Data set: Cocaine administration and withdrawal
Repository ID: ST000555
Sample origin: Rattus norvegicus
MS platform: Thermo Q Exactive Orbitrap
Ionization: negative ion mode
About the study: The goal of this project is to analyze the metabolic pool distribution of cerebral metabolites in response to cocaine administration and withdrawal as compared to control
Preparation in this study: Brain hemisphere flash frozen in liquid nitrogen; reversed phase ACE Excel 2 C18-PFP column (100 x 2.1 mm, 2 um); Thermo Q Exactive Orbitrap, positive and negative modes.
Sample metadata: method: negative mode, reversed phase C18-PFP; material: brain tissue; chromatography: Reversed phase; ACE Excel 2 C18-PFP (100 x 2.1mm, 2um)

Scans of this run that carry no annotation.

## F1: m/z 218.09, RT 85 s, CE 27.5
87.96:100;145.97:7

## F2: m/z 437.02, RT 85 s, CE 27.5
218.12:100

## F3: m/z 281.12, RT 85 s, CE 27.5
96.91:100;150.19:3;192.03:2;201.01:3;218.04:9;237.12:24;238.20:4;262.11:8;263.16:6

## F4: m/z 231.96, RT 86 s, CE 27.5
80.01:3;80.94:5;150.95:12;152.02:100;153.06:8

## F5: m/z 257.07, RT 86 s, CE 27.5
124.99:100

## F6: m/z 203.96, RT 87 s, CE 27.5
159.95:100;160.91:4

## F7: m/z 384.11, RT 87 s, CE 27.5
128.90:7;133.96:5;134.99:100;136.03:4;176.01:18;188.05:25;247.96:71;249.11:4;254.00:12;282.95:4

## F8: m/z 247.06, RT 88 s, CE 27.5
117.90:100;127.95:51

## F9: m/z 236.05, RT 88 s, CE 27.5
113.00:3;160.98:100;161.96:8;192.02:35;193.06:4

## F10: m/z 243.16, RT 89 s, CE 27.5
125.14:2;155.98:3;180.04:6;198.06:100;199.10:4;200.03:3;201.13:14;225.12:3;226.12:5

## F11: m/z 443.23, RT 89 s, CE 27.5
282.15:5;284.13:3;314.23:7;326.11:79;327.23:15;339.20:10;340.21:9;355.17:12;356.20:3;357.21:24;358.28:5;381.19:46;382.23:10;383.08:5;384.13:2;399.19:66;400.39:19;401.16:100;402.21:24;425.15:25;426.16:7

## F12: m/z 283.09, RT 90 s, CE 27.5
96.86:100;203.03:50;204.22:4

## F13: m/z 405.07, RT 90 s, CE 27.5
153.85:19;161.15:13;162.06:24;165.13:16;183.28:15;211.26:14;221.06:16;223.09:19;224.97:100;275.16:42;312.15:13;315.46:13;318.07:22;324.20:36;333.23:17;360.08:59;360.93:46;362.42:33;377.37:23;386.34:75;387.18:45;390.58:34

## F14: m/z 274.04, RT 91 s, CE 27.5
96.90:3;171.08:11;172.93:71;174.00:5;176.00:100;177.04:12;192.11:4;193.92:21;195.19:2;211.13:4;255.40:3;256.13:9

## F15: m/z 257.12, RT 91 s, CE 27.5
151.99:6;166.98:100;167.97:8;209.02:5;216.09:3

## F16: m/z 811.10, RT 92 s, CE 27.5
405.18:100

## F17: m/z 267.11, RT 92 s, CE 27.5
134.99:100;136.06:2

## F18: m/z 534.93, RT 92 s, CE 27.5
267.20:100

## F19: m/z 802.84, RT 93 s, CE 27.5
267.12:60;534.99:100

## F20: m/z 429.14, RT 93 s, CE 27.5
134.94:100

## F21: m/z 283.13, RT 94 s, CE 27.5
96.96:2;150.90:100;152.00:5

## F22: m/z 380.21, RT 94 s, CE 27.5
145.99:4;200.14:2;263.14:5;290.04:4;308.09:100;309.23:13;362.14:21;363.23:3

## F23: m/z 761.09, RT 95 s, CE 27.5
308.13:2;380.20:100

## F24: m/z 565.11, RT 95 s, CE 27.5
282.04:100

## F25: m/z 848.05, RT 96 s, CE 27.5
282.17:45;565.04:100

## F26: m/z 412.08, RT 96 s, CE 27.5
128.05:7;135.04:33;283.07:100;284.09:4

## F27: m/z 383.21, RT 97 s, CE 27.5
221.05:100;222.08:10;302.13:3

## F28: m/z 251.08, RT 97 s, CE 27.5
134.95:100;136.05:5;161.02:5

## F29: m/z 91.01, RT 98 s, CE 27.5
58.96:6;70.96:9;89.02:4;90.92:100

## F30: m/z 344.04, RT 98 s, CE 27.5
190.05:37;234.00:6;282.08:19;285.18:2;300.04:100;302.00:7;326.06:6

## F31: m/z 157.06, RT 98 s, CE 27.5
115.01:100;157.01:38

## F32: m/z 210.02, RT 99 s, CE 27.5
191.94:100

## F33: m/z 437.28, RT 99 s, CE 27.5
127.93:8;240.94:3;257.20:2;263.03:3;275.20:3;290.08:11;291.19:2;308.07:30;309.19:3;362.12:28;363.12:6;394.06:4;419.14:100;420.16:19

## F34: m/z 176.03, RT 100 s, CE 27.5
131.08:1;132.06:1;146.95:2;148.06:8;149.00:1;157.09:1;158.14:1;176.01:100

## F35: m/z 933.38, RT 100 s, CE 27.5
743.42:6;744.30:2;761.36:2;841.43:2;897.37:5;898.36:3;915.38:100;916.36:39

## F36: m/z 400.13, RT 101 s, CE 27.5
194.03:100;195.11:5;238.18:26;356.11:64;357.09:3;382.29:4

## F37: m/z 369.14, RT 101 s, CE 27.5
158.08:2;169.10:11;180.54:3;181.21:17;199.08:62;202.09:66;211.04:8;213.05:2;217.12:4;231.04:4;241.18:4;243.00:61;249.14:21;261.02:48;271.06:21;279.02:19;289.03:6;296.17:11;307.14:3;309.18:6;351.97:100

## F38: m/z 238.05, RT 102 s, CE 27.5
194.02:100

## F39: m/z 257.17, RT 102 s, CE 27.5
99.93:15;124.04:10;124.97:100;130.09:2;137.03:9;139.05:11;142.19:4;167.02:25;168.13:3;181.05:3;194.13:13;196.13:38;199.26:3;201.06:5;212.15:5;214.13:24;238.12:43;239.03:9;240.01:95

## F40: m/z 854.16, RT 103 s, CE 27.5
272.12:10;372.09:22;501.09:58;581.24:15;725.16:100;726.03:4;836.25:11

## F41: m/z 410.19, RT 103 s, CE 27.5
229.11:4;273.18:8;290.04:100;291.16:2;349.10:6;392.29:32;393.07:83;394.09:2

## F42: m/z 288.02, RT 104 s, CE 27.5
208.02:100;209.14:10

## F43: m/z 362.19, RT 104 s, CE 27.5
127.08:6;180.03:13;190.03:15;191.15:2;234.10:100;235.16:12;238.13:8;256.09:5;263.12:4;273.06:9;343.05:5

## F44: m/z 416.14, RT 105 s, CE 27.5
124.99:100;126.02:4;157.98:4;175.97:9;206.04:3;218.16:5;223.00:7;230.01:33;272.85:3;290.07:27;291.18:3;372.32:2;373.14:33;374.18:29;375.17:2;398.91:16

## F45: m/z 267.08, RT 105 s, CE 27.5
193.98:7;206.00:62;207.06:5;222.17:3;223.12:14;250.04:100;251.09:9

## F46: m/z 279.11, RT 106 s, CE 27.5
144.00:5;160.01:100;235.15:5;261.06:7

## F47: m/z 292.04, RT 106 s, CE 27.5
101.07:5;130.01:14;161.01:6;172.15:4;202.06:100;214.06:3;231.96:9;244.09:44;274.06:5

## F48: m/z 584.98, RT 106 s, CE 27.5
202.07:15;214.15:2;244.07:6;292.17:100

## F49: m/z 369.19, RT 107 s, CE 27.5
169.05:8;180.98:8;199.00:40;201.96:34;211.06:7;216.89:2;241.03:2;243.11:31;249.02:10;261.06:26;271.08:10;279.13:10;296.16:6;309.16:3;325.09:2;341.14:2;352.06:100;353.07:3

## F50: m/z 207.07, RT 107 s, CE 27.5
109.00:5;190.00:100

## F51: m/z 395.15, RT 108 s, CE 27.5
135.00:5;315.09:100;316.15:17

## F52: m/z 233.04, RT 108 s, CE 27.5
80.94:4;96.99:3;153.01:100;153.95:5

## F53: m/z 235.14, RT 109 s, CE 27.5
80.89:5;82.93:3;96.92:3;98.90:2;153.00:66;154.02:100;154.93:10

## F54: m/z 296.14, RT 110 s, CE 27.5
133.00:10;149.91:100;151.05:7;164.08:5;191.05:3;206.00:10;264.01:6;278.02:5

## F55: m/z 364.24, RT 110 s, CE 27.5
217.09:3;277.12:100;278.16:11;319.15:4

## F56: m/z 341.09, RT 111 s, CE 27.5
297.05:100;298.11:3

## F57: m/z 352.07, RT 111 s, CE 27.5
308.07:100;333.92:3

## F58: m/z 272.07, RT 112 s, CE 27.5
191.98:100;193.06:9

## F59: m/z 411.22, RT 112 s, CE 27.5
127.93:100;134.02:73;281.15:4;282.08:22

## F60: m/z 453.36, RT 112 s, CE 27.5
187.13:4;213.02:4;221.10:9;231.09:100;232.04:7;337.14:9;343.17:3;435.24:8
